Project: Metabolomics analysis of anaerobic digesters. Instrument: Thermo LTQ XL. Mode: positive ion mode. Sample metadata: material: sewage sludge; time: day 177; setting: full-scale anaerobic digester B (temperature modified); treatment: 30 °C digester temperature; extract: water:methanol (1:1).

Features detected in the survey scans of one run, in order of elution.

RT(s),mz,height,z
116,707.077,8.3e3,-
118,60.044,2.2e5,-
118,112.895,8.0e3,-
119,59.060,2.6e5,-
119,219.122,9.7e3,-
120,88.075,1.6e5,1
120,96.921,1.3e4,-
121,74.096,4.4e4,-
123,252.100,2.8e4,-
123,111.066,1.1e4,-
125,79.989,3.7e5,-
126,181.027,8.2e3,-
127,252.051,9.1e3,-
128,114.091,8.8e3,-
129,164.110,1.3e5,-
129,227.175,2.9e4,-
129,83.060,1.8e4,-
130,415.324,7.9e3,-
130,64.015,3.1e5,-
130,287.116,5.2e4,-
130,252.113,5.2e4,-
130,252.096,2.0e4,-
130,81.987,2.0e4,-
130,268.098,1.4e4,-
130,268.096,1.2e4,-
130,286.121,7.9e3,-
131,60.044,2.6e5,-
131,128.071,1.7e4,-
131,254.159,1.4e4,-
132,254.115,1.9e4,-
133,252.129,1.0e4,-
133,252.166,8.4e3,-
134,60.044,2.9e5,-
134,59.060,2.7e5,-
134,159.043,3.9e4,-
134,496.420,8.8e3,-
135,144.982,6.1e4,-
136,145.097,1.9e5,-
136,254.113,2.3e4,-
136,268.108,1.3e4,-
136,252.085,8.4e3,-
137,137.045,4.2e5,-
138,252.101,5.6e4,-
139,252.077,8.2e3,-
140,59.060,2.2e5,-
140,318.300,1.0e4,-
141,253.106,7.9e4,-
141,537.214,2.5e4,-
141,105.042,1.1e4,-
141,199.180,8.1e3,-
141,151.941,8.1e3,-
141,165.113,7.9e3,-
142,64.015,3.3e5,-
142,59.060,2.4e5,-
142,252.121,2.8e4,-
142,252.096,2.6e4,-
143,128.070,3.8e4,-
143,283.175,2.0e4,-
143,627.194,9.4e3,-
143,184.928,7.7e3,-
144,59.060,2.6e5,-
144,252.115,7.2e4,-
144,252.102,6.3e4,-
145,60.044,2.7e5,-
145,252.123,2.0e4,-
145,118.086,1.8e4,-
145,252.225,1.4e4,-
145,96.922,1.0e4,-
145,419.276,8.6e3,-
145,105.042,8.0e3,-
147,268.096,1.5e4,-
149,252.118,2.2e4,-
149,114.091,1.4e4,-
149,496.420,9.0e3,-
150,252.104,1.1e5,-
150,252.114,6.6e4,1
150,268.099,2.4e4,-
150,112.895,1.0e4,-
150,270.107,9.4e3,-
152,60.044,2.7e5,-
154,79.989,4.3e5,-
154,388.147,2.2e4,-
154,137.043,1.6e4,-
154,268.110,1.6e4,-
154,252.130,1.1e4,-
154,286.107,9.9e3,-
155,252.091,1.3e4,-
155,252.127,9.5e3,-
156,252.125,1.3e4,-
156,252.167,8.8e3,-
157,60.044,3.1e5,-
157,287.116,5.7e4,1
158,59.060,2.5e5,-
158,88.075,2.0e5,-
158,148.096,1.8e5,-
158,269.101,2.6e4,-
158,252.051,1.0e4,-
159,252.105,5.7e4,-
160,252.081,8.2e3,-
161,553.209,1.4e4,-
162,60.044,3.0e5,-
162,269.107,1.7e5,-
163,88.075,2.2e5,-
164,64.015,3.9e5,-
164,300.201,5.7e4,1
164,164.110,1.5e5,1
164,273.084,1.0e4,-
164,224.114,9.9e3,-
164,124.086,9.0e3,-
164,149.100,8.9e3,-
165,130.086,1.5e4,-
166,60.044,3.1e5,-
166,59.060,2.8e5,1
166,175.001,3.0e4,-
166,252.099,1.6e4,-
166,112.896,1.0e4,-
167,83.060,2.7e4,-
167,105.042,1.2e4,-
167,114.091,1.2e4,-
168,200.902,1.8e4,-
169,159.027,7.9e3,-
170,268.110,2.2e4,-
170,286.120,9.3e3,-
171,252.121,1.0e4,-
172,270.108,1.1e4,-
173,118.086,1.7e4,-
173,286.107,1.1e4,-
174,287.116,5.9e4,-
174,268.096,1.8e4,-
175,60.044,3.0e5,-
175,96.921,1.1e4,-
175,254.116,7.9e3,-
176,64.015,4.0e5,-
176,358.368,1.0e4,-
177,60.044,3.1e5,-
177,388.147,8.6e3,-
177,717.062,7.8e3,-
178,59.060,2.7e5,-
178,88.075,2.5e5,-
178,138.042,1.2e4,-
178,139.050,1.1e4,-
179,231.170,2.5e4,1
180,287.117,5.4e4,-
180,272.100,2.4e4,-
180,252.105,2.2e4,-
183,137.050,8.3e3,-
184,288.253,7.6e3,-
187,290.268,3.6e4,-
187,242.284,1.3e4,-
187,112.895,1.3e4,-
187,496.420,8.0e3,-
187,141.065,7.7e3,-
188,105.042,1.1e4,-
189,59.060,2.6e5,-
189,252.114,1.1e4,-
189,112.896,9.2e3,-
190,60.044,2.9e5,-
190,268.108,1.5e4,-
190,114.091,1.4e4,-
190,274.279,8.7e3,-
190,452.394,8.6e3,-
191,69.044,1.0e5,-
191,118.086,1.6e4,-
192,152.959,1.1e4,-
192,168.933,8.0e3,-
193,287.116,5.8e4,1
193,286.108,1.1e4,-
195,81.987,3.6e4,-
195,291.048,1.7e4,-
196,88.075,2.6e5,1
197,59.060,2.8e5,-
197,118.086,1.4e4,-
197,137.058,8.7e3,-
199,253.093,3.4e4,-
199,83.060,2.7e4,-
199,715.064,8.9e3,-
199,397.294,8.8e3,-
201,60.044,3.7e5,-
201,64.015,3.6e5,-
201,286.119,1.7e4,-
201,88.075,3.0e5,-
201,164.110,1.6e5,1
201,272.196,1.6e4,-
201,105.042,1.2e4,-
203,96.922,9.7e3,-
204,111.066,4.0e4,-
204,377.145,2.3e4,-
204,124.087,1.0e4,-
204,400.263,8.6e3,-
205,286.108,9.4e3,-
205,291.272,7.9e3,-
207,225.054,4.5e4,-
207,252.113,1.2e4,-
207,136.064,8.6e3,-
208,59.060,2.6e5,-
209,81.044,9.1e3,-
210,344.228,3.4e4,-
210,399.260,3.1e4,-
210,558.436,1.1e4,-
212,179.972,1.2e4,-
212,165.113,8.2e3,-
213,60.044,3.7e5,1
213,88.075,3.1e5,-
213,242.080,3.1e4,-
213,311.146,8.0e3,-
213,168.068,7.6e3,-
213,274.279,9.5e3,-
217,59.060,2.5e5,-
218,101.071,6.1e4,-
218,112.895,1.1e4,-
219,126.066,1.2e5,-
219,124.086,1.4e4,-
219,96.921,1.3e4,-
223,126.066,1.1e5,-
223,203.139,1.1e4,-
224,88.075,3.0e5,-
224,69.044,1.0e5,-
225,60.044,3.5e5,-
225,59.060,2.5e5,-
226,137.043,1.4e4,-
226,137.049,1.0e4,-
226,326.047,7.6e3,-
227,114.091,1.3e4,-
228,269.088,3.7e5,-
228,284.099,1.2e4,-
230,126.066,1.9e5,-
230,307.044,4.8e4,1
230,268.097,1.5e4,-
232,111.066,2.0e4,-
232,243.117,1.2e4,-
232,168.933,9.3e3,-
232,356.352,8.8e3,-
233,388.254,2.5e4,-
233,96.921,1.1e4,-
233,166.974,1.1e4,-
233,99.055,8.9e3,-
234,187.144,9.0e3,-
235,213.054,8.6e3,-
236,199.038,8.3e3,-
236,424.363,7.8e3,-
237,270.091,3.0e4,-
237,288.116,8.8e3,-
239,88.075,3.4e5,1
239,242.113,1.2e5,-
239,274.267,8.8e3,-
239,207.043,7.6e3,-
239,136.061,1.4e5,-
239,286.120,1.1e4,-
239,291.069,9.1e3,-
239,124.087,8.6e3,-
240,59.060,2.6e5,-
240,244.190,3.8e4,1
240,330.336,1.7e4,-
240,328.321,1.3e4,-
240,268.099,1.2e4,-
240,713.067,9.7e3,-
240,300.289,8.6e3,-
241,105.042,1.4e4,-
242,60.044,3.7e5,-
242,152.959,1.2e4,-
243,199.180,1.4e4,-
243,226.180,1.2e4,-
245,139.050,1.1e4,-
246,159.043,7.3e4,-
246,325.073,8.3e3,-
247,60.044,3.6e5,-
247,126.066,1.7e5,-
247,164.110,1.7e5,-
247,69.044,9.5e4,-
247,151.096,1.6e4,-
248,274.267,8.1e3,-
249,179.972,1.7e4,-
249,286.107,1.3e4,-
249,274.279,1.1e4,-
251,172.152,7.9e3,-
253,60.044,3.5e5,-
253,88.075,3.2e5,-
253,286.120,9.7e3,-
255,266.088,1.3e4,-
257,59.060,2.8e5,-
258,152.959,1.4e4,-
258,206.024,7.6e3,-
259,60.044,3.8e5,-
259,164.110,2.0e5,1
261,210.079,8.5e3,-
261,80.993,8.3e3,-
263,105.042,1.7e4,-
263,286.122,7.8e3,-
264,88.075,3.1e5,-
264,165.113,1.0e4,-
264,118.086,1.5e4,-
264,286.120,1.2e4,-
265,104.992,9.9e3,-
267,199.180,1.1e4,-
269,129.065,9.1e3,-
270,60.044,3.3e5,1
270,372.036,1.3e4,-
270,81.044,1.1e4,-
270,259.107,1.0e4,-
271,370.295,3.2e4,-
271,300.053,1.2e4,-
271,380.191,9.8e3,-
271,496.420,8.8e3,-
271,325.073,8.6e3,-
274,64.015,4.4e5,1
274,59.060,3.1e5,-
274,288.117,1.1e4,-
274,286.105,1.0e4,-
275,60.044,4.0e5,-
275,88.075,3.2e5,-
275,142.016,4.0e4,-
275,162.946,1.9e4,-
276,302.305,2.1e4,-
277,165.113,1.2e4,-
277,391.284,9.6e3,-
277,113.071,7.8e3,-
278,59.060,3.1e5,-
278,114.091,1.1e4,-
279,60.044,3.2e5,-
279,88.075,3.1e5,-
280,74.096,4.8e4,-
280,207.159,1.1e4,-
280,207.043,8.7e3,-
281,69.044,1.1e5,-
281,386.239,8.1e3,-
282,143.081,1.4e4,-
283,441.343,1.9e4,-
283,286.107,1.1e4,-
283,523.302,7.6e3,-
286,88.075,3.1e5,-
286,59.060,2.9e5,-
286,288.110,5.6e4,-
286,319.303,7.7e3,-
287,112.050,2.4e5,-
287,286.121,1.2e4,-
287,263.010,1.1e4,-
287,274.280,9.8e3,-
289,60.044,3.6e5,-
290,59.060,3.2e5,-
290,82.052,1.0e4,-
290,112.050,3.2e5,-
290,163.017,1.1e4,-
290,122.096,8.3e3,-
291,164.110,2.4e5,-
291,181.027,1.3e4,-
291,112.896,1.0e4,-
291,131.081,9.2e3,-
291,371.298,8.0e3,-
292,177.032,3.4e4,-
292,166.072,1.3e4,-
292,161.092,1.2e4,-
293,112.050,3.8e5,-
293,104.992,8.8e3,-
293,168.933,8.3e3,-
293,284.221,8.0e3,-
293,103.955,8.0e3,-
294,60.044,3.0e5,-
294,258.181,1.5e4,-
294,104.992,1.0e4,-
294,251.069,1.0e4,-
295,325.073,1.0e4,-
295,286.123,9.7e3,-
295,288.117,9.6e3,-
296,59.060,3.3e5,-
296,144.982,1.8e5,-
296,286.107,1.5e4,-
296,283.026,7.9e3,-
297,546.399,2.3e4,-
297,268.097,1.5e4,1
297,286.121,1.2e4,-
298,60.044,3.6e5,-
298,515.243,1.1e4,-
300,164.110,2.6e5,-
301,269.080,5.3e4,-
302,113.070,1.2e4,-
302,300.965,8.8e3,-
303,207.159,8.4e3,-
304,459.353,8.5e3,-
306,105.042,2.1e4,-
306,307.036,1.2e4,-
306,452.394,8.4e3,-
307,414.321,2.9e4,-
308,152.056,1.7e5,-
308,74.096,3.7e4,-
308,111.066,2.9e4,-
309,526.430,1.2e4,-
310,325.072,1.0e4,-
311,228.092,1.0e4,-
312,198.923,1.3e4,-
312,60.044,3.8e5,-
312,137.045,4.8e4,-
312,228.090,1.3e4,-
312,184.928,1.2e4,-
313,59.060,4.2e5,-
313,152.056,4.1e5,-
313,80.993,1.2e4,-
313,372.347,1.1e4,-
314,287.117,1.1e5,1
314,112.896,1.1e4,-
314,82.052,9.6e3,-
